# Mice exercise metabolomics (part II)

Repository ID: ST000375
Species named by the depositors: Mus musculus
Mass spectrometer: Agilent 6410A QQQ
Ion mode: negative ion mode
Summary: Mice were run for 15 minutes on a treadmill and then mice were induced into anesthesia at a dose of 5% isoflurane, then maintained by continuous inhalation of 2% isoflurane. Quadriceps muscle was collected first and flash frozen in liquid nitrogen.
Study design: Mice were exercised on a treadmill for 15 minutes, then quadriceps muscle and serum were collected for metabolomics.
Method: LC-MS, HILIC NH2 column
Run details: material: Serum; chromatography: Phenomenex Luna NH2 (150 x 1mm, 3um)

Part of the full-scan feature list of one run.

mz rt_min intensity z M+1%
211.065 6.34 8.6e2 - -
260.920 6.34 7.7e2 - -
284.269 6.36 7.4e2 - -
129.095 6.36 6.8e2 - -
326.032 6.37 8.6e2 - -
339.036 6.39 9.8e2 - -
311.910 6.39 7.4e2 - -
276.050 6.42 1.0e3 - -
274.052 6.44 1.9e3 - -
136.937 6.46 6.6e2 - -
794.950 6.47 7.3e2 - -
235.181 6.49 1.1e3 - -
288.069 6.49 7.5e2 - -
332.917 6.51 1.4e3 - -
257.924 6.51 1.4e3 - -
209.936 6.51 8.7e2 - -
316.063 6.51 8.3e2 - -
199.173 6.52 7.5e2 - -
316.067 6.54 6.7e2 - -
356.994 6.54 6.7e2 - -
288.910 6.56 9.4e2 - -
280.984 6.56 9.0e2 - -
276.934 6.56 7.7e2 - -
136.892 6.57 1.3e3 - -
329.094 6.57 9.3e2 - -
347.088 6.57 6.9e2 - -
265.152 6.57 6.7e2 - -
199.806 6.59 1.4e3 - -
271.155 6.61 1.2e3 - -
209.068 6.61 9.0e2 - -
177.040 6.61 8.1e2 - -
345.090 6.62 1.3e3 - -
135.972 6.62 1.0e3 - -
380.975 6.66 7.4e2 - -
259.921 6.69 9.9e2 - -
334.148 6.69 7.6e2 - -
256.237 6.71 1.5e3 - -
162.842 6.71 1.0e3 - -
325.027 6.72 9.5e2 - -
880.021 6.72 7.6e2 - -
276.053 6.72 7.6e2 - -
705.995 6.74 7.7e2 - -
314.906 6.76 1.1e3 - -
199.170 6.76 1.1e3 - -
276.937 6.76 7.3e2 - -
316.061 6.77 8.9e2 - -
844.945 6.77 6.8e2 - -
271.160 6.79 1.1e3 - -
271.157 6.82 1.2e3 - -
180.991 6.84 9.5e2 - -
144.065 6.84 7.1e2 - -
225.080 6.89 7.9e2 - -
365.031 6.91 1.1e3 1 35
177.040 6.91 8.4e2 - -
286.104 6.91 6.5e2 - -
211.068 6.96 6.9e2 - -
968.002 6.96 6.6e2 - -
241.214 6.97 6.6e2 - -
250.042 6.99 9.2e2 - -
161.842 6.99 7.5e2 - -
265.147 6.99 6.8e2 - -
388.818 6.99 6.6e2 - -
325.019 7.01 1.1e3 - -
209.068 7.01 9.1e2 - -
136.935 7.01 7.6e2 - -
256.235 7.02 1.5e3 - -
230.987 7.02 1.4e3 - -
257.926 7.04 1.2e3 - -
284.267 7.04 1.1e3 - -
288.068 7.04 8.3e2 - -
293.177 7.07 6.9e2 - -
339.035 7.11 1.2e3 - -
234.005 7.11 7.0e2 - -
347.090 7.12 6.6e2 - -
331.108 7.12 6.5e2 - -
177.043 7.14 9.4e2 - -
144.069 7.14 7.3e2 - -
444.981 7.14 6.9e2 - -
260.919 7.14 6.7e2 - -
256.238 7.16 1.4e3 - -
330.975 7.16 9.3e2 - -
594.962 7.16 6.9e2 - -
326.032 7.19 7.0e2 - -
288.908 7.21 8.6e2 - -
195.037 7.22 8.0e2 - -
367.029 7.22 7.0e2 - -
288.072 7.24 6.5e2 - -
329.096 7.27 9.3e2 - -
276.930 7.27 7.2e2 - -
180.992 7.31 1.2e3 - -
162.840 7.31 9.8e2 - -
286.103 7.31 7.3e2 - -
430.975 7.32 6.7e2 - -
284.269 7.34 7.8e2 - -
230.986 7.36 9.8e2 - -
234.005 7.37 7.7e2 - -
262.064 7.39 7.4e2 - -
329.094 7.41 9.8e2 - -
329.922 7.41 7.6e2 - -
494.968 7.41 6.8e2 - -
256.236 7.42 1.3e3 - -
330.974 7.42 1.0e3 - -
880.021 7.42 7.9e2 - -
544.961 7.44 7.2e2 - -
225.080 7.44 6.5e2 - -
257.924 7.46 1.0e3 - -
288.068 7.46 7.7e2 - -
331.921 7.47 9.3e2 - -
271.084 7.51 9.2e2 - -
855.977 7.51 7.3e2 - -
194.907 7.52 1.8e3 - -
276.934 7.52 7.4e2 - -
288.912 7.54 1.1e3 - -
325.021 7.56 1.0e3 - -
316.062 7.56 7.1e2 - -
352.857 7.57 6.6e2 - -
130.993 7.59 1.6e3 - -
235.182 7.59 1.4e3 - -
276.930 7.59 8.9e2 - -
444.976 7.59 8.1e2 - -
194.987 7.61 7.5e2 - -
297.030 7.61 6.8e2 - -
185.154 7.61 6.6e2 - -
314.906 7.62 1.0e3 - -
276.055 7.62 7.9e2 - -
313.907 7.64 8.7e2 - -
136.939 7.64 7.2e2 - -
330.971 7.66 1.0e3 - -
144.067 7.66 6.6e2 - -
211.064 7.67 8.5e2 - -
208.072 7.69 1.8e3 - -
209.936 7.69 8.4e2 - -
331.105 7.74 7.9e2 - -
129.093 7.77 1.7e3 - -
194.910 7.77 1.3e3 - -
61.990 7.77 8.0e2 - -
326.029 7.77 7.8e2 - -
274.055 7.79 1.7e3 - -
227.202 7.79 1.6e3 - -
230.987 7.82 1.2e3 - -
694.956 7.82 8.6e2 - -
136.937 7.82 7.0e2 - -
225.080 7.84 9.4e2 - -
177.043 7.86 1.1e3 - -
286.100 7.86 7.8e2 - -
199.171 7.87 1.0e3 - -
806.989 7.87 9.6e2 - -
235.181 7.92 1.1e3 - -
209.936 7.92 8.7e2 - -
233.925 7.92 6.5e2 - -
325.020 7.94 1.0e3 - -
262.059 7.97 7.8e2 - -
263.055 8.01 2.1e3 - -
250.042 8.02 9.9e2 - -
705.992 8.04 7.5e2 - -
271.087 8.06 1.3e3 - -
209.070 8.06 9.8e2 - -
177.042 8.06 9.1e2 - -
331.103 8.07 9.0e2 - -
276.937 8.07 8.5e2 - -
334.146 8.07 7.5e2 - -
327.016 8.07 6.9e2 - -
161.843 8.07 6.7e2 - -
444.971 8.09 7.0e2 - -
262.064 8.09 6.8e2 - -
260.922 8.11 7.2e2 - -
271.158 8.14 1.1e3 - -
280.984 8.14 1.0e3 - -
329.922 8.14 7.5e2 - -
281.249 8.14 6.9e2 - -
644.960 8.14 6.5e2 - -
180.990 8.16 1.0e3 - -
241.221 8.17 7.5e2 - -
331.920 8.17 6.6e2 - -
265.149 8.21 7.5e2 - -
284.272 8.21 6.7e2 - -
594.963 8.24 6.9e2 - -
330.081 8.27 1.2e3 - -
345.091 8.29 1.5e3 - -
257.928 8.29 8.7e2 - -
276.934 8.29 8.0e2 - -
544.965 8.29 7.6e2 - -
195.038 8.29 7.1e2 - -
331.104 8.31 8.4e2 - -
744.949 8.31 7.0e2 - -
276.053 8.32 8.4e2 - -
311.914 8.36 6.9e2 - -
326.030 8.37 8.3e2 - -
274.053 8.39 1.9e3 - -
180.990 8.41 9.0e2 - -
334.152 8.41 8.0e2 - -
330.973 8.42 1.1e3 - -
129.091 8.44 8.8e2 - -
242.178 8.44 7.9e2 - -
1040.044 8.46 8.5e2 - -
259.923 8.46 7.6e2 - -
365.032 8.47 1.1e3 - -
544.967 8.47 8.1e2 - -
339.033 8.51 9.3e2 - -
288.067 8.51 8.4e2 - -
444.977 8.52 8.6e2 - -
325.023 8.54 1.2e3 - -
958.965 8.56 1.4e3 - -
276.050 8.56 9.9e2 - -
329.093 8.56 9.2e2 - -
195.033 8.59 7.4e2 - -
330.086 8.61 7.8e2 - -
331.919 8.61 6.9e2 - -
284.269 8.62 9.0e2 - -
336.899 8.62 8.7e2 - -
250.041 8.62 7.4e2 - -
380.976 8.62 7.1e2 - -
330.978 8.64 9.0e2 - -
394.977 8.64 6.4e2 - -
274.055 8.66 1.9e3 1 22
417.075 8.66 1.2e3 - -
235.183 8.66 1.0e3 - -
194.988 8.66 9.3e2 - -
262.063 8.66 6.8e2 - -
211.065 8.67 8.5e2 - -
161.843 8.67 7.5e2 - -
259.920 8.67 6.7e2 - -
330.974 8.71 9.3e2 - -
276.053 8.71 8.2e2 - -
262.060 8.72 9.6e2 - -
129.091 8.72 8.3e2 - -
644.961 8.76 6.9e2 - -
314.906 8.77 1.0e3 - -
209.070 8.77 9.4e2 - -
194.987 8.77 7.2e2 - -
234.004 8.81 6.8e2 - -
276.932 8.82 7.2e2 - -
195.037 8.84 8.6e2 - -
263.055 8.86 1.9e3 - -
347.090 8.86 7.9e2 - -
329.097 8.94 1.0e3 - -
326.031 8.94 7.3e2 - -
121.031 8.97 1.2e3 - -
208.073 8.99 1.7e3 - -
256.237 9.01 1.6e3 - -
199.171 9.01 1.2e3 - -
314.908 9.01 1.0e3 - -
235.181 9.02 1.1e3 - -
211.063 9.04 9.2e2 - -
174.957 9.04 6.6e2 - -
194.987 9.06 8.3e2 - -
130.993 9.07 1.4e3 - -
235.184 9.07 8.8e2 - -
334.149 9.09 9.6e2 - -
331.105 9.11 9.7e2 - -
250.982 9.12 6.9e2 - -
209.068 9.14 8.2e2 - -
136.935 9.14 7.4e2 - -
330.975 9.19 8.3e2 - -
288.067 9.19 7.7e2 - -
311.914 9.19 7.0e2 - -
314.906 9.21 1.3e3 - -
339.038 9.21 1.2e3 - -
260.918 9.21 8.4e2 - -
417.073 9.22 1.1e3 - -
211.065 9.22 6.8e2 - -
135.972 9.24 8.8e2 - -
259.922 9.24 8.1e2 - -
251.034 9.24 7.1e2 - -
276.056 9.26 1.0e3 - -
968.003 9.26 9.0e2 - -
276.933 9.26 7.5e2 - -
199.806 9.27 1.6e3 - -
129.093 9.27 1.2e3 - -
234.923 9.27 9.2e2 - -
280.987 9.29 7.3e2 - -
195.036 9.31 8.4e2 - -
288.910 9.32 1.4e3 - -
233.927 9.32 7.9e2 - -
250.041 9.34 1.0e3 - -
331.100 9.34 6.8e2 - -
265.149 9.36 6.7e2 - -
325.022 9.42 1.6e3 - -
339.035 9.42 1.4e3 - -
380.978 9.42 8.0e2 - -
230.988 9.44 1.6e3 - -
233.924 9.44 8.8e2 - -
394.973 9.44 7.0e2 - -
250.045 9.46 9.1e2 - -
262.064 9.46 7.4e2 - -
209.068 9.46 6.9e2 - -
287.913 9.46 6.5e2 - -
326.028 9.47 9.3e2 - -
194.991 9.47 6.7e2 - -
329.092 9.51 9.5e2 - -
341.034 9.51 6.7e2 - -
389.126 9.52 6.5e2 - -
311.913 9.54 6.8e2 - -
330.971 9.56 8.0e2 - -
330.923 9.57 1.9e3 - -
325.025 9.57 1.4e3 - -
326.032 9.57 8.0e2 - -
544.966 9.57 7.0e2 - -
211.064 9.59 7.6e2 - -
284.267 9.61 9.7e2 - -
136.935 9.61 6.6e2 - -
277.052 9.62 7.0e2 - -
195.033 9.66 9.0e2 - -
417.073 9.67 1.1e3 - -
250.982 9.69 6.7e2 - -
271.087 9.71 1.0e3 - -
327.022 9.71 8.3e2 - -
177.040 9.72 8.8e2 - -
170.834 9.72 7.7e2 - -
209.069 9.72 6.8e2 - -
234.926 9.76 8.0e2 - -
380.972 9.76 6.7e2 - -
174.058 9.76 6.6e2 - -
235.183 9.77 1.0e3 - -
250.045 9.79 9.2e2 - -
276.933 9.81 7.9e2 - -
194.986 9.82 6.8e2 - -
241.218 9.84 1.1e3 - -
250.040 9.87 1.3e3 - -
176.983 9.87 7.0e2 - -
326.027 9.89 7.6e2 - -
251.035 9.91 7.7e2 - -
135.969 9.91 6.7e2 - -
233.927 9.92 9.2e2 - -
173.956 9.92 6.9e2 - -
209.067 9.94 8.2e2 - -
234.004 9.94 7.1e2 - -
234.923 9.97 8.2e2 - -
347.090 9.99 9.5e2 - -
121.033 10.01 7.4e2 - -
250.040 10.04 1.0e3 - -
199.170 10.04 9.5e2 - -
135.971 10.06 8.1e2 - -
327.019 10.06 7.3e2 - -
388.132 10.07 1.2e3 - -
211.932 10.07 6.9e2 - -
330.082 10.09 1.2e3 - -
336.899 10.09 1.1e3 - -
317.094 10.09 7.5e2 - -
389.021 10.09 6.6e2 - -
271.158 10.11 1.3e3 - -
329.095 10.11 1.1e3 - -
316.064 10.11 1.1e3 - -
250.045 10.11 1.1e3 - -
260.918 10.11 9.2e2 - -
177.038 10.11 7.8e2 - -
311.910 10.11 7.1e2 - -
257.925 10.12 1.6e3 - -
259.921 10.12 1.1e3 - -
195.034 10.12 1.1e3 - -
235.182 10.12 1.1e3 - -
159.846 10.12 1.0e3 - -
121.030 10.12 1.0e3 - -
198.954 10.12 8.6e2 - -
311.915 10.12 8.2e2 - -
334.151 10.14 1.3e3 - -
365.032 10.14 1.2e3 1 34
329.925 10.14 8.4e2 - -
417.076 10.14 7.4e2 - -
276.051 10.16 1.4e3 - -
288.069 10.16 1.2e3 - -
227.201 10.16 9.7e2 - -
164.837 10.16 8.2e2 - -
331.917 10.17 9.9e2 - -
297.030 10.17 8.4e2 - -
389.123 10.21 7.1e2 - -
285.101 10.22 2.1e3 - -
880.022 10.22 7.7e2 - -
199.173 10.24 7.9e2 - -
327.018 10.24 7.6e2 - -
356.995 10.26 8.8e2 - -
136.933 10.27 7.3e2 - -
177.041 10.31 7.2e2 - -
180.990 10.32 8.6e2 - -
280.984 10.32 7.3e2 - -
234.921 10.36 9.7e2 - -
172.834 10.37 8.3e2 - -
209.068 10.37 7.4e2 - -
341.033 10.37 7.1e2 - -
277.051 10.37 7.0e2 - -
271.158 10.39 1.1e3 - -
271.089 10.39 6.7e2 - -
806.988 10.42 8.2e2 - -
136.936 10.42 8.1e2 - -
235.185 10.44 8.5e2 - -
262.065 10.44 6.5e2 - -
332.915 10.49 8.5e2 - -
417.072 10.49 8.2e2 - -
168.837 10.49 7.9e2 - -
276.050 10.51 1.2e3 - -
284.269 10.51 7.5e2 - -
241.217 10.51 6.6e2 - -
164.839 10.52 8.1e2 - -
330.974 10.52 7.0e2 - -
487.284 10.52 6.6e2 - -
209.938 10.54 1.2e3 - -
195.035 10.56 9.0e2 - -
287.912 10.56 7.6e2 - -
211.064 10.56 7.6e2 - -
330.080 10.61 1.1e3 - -
